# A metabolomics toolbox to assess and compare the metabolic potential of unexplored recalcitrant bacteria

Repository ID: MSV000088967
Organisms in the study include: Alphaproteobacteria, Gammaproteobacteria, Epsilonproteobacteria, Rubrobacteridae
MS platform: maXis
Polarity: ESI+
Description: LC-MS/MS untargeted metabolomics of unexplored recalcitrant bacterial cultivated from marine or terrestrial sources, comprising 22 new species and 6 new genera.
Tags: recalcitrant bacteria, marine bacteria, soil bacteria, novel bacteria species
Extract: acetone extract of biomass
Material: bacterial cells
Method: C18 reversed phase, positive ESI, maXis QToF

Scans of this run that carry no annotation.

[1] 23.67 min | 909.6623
strong (>30%): 909.6622
medium (5-30%): 226.9511
weak (<5%): 90.9769

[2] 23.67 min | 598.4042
strong (>30%): 598.4030

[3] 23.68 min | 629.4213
strong (>30%): 629.4216
weak (<5%): 227.2001 228.2035 309.2782

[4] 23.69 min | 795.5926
strong (>30%): 795.5936
weak (<5%): 629.4218

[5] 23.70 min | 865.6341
strong (>30%): 865.6332
weak (<5%): 629.4207

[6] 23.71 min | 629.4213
strong (>30%): 629.4211
weak (<5%): 227.2000 309.2783

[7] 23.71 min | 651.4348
strong (>30%): 651.4350
weak (<5%): 227.2008 309.2790 620.4172 649.4403

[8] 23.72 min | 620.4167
strong (>30%): 620.4160
weak (<5%): 619.4373

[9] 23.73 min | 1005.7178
strong (>30%): 1005.7160

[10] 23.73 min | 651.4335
strong (>30%): 651.4335
weak (<5%): 227.2004 309.2778 620.4171

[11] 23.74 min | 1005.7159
strong (>30%): 1005.7175

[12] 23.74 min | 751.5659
strong (>30%): 751.5670
medium (5-30%): 749.5098 749.5746
weak (<5%): 651.4334 651.9354
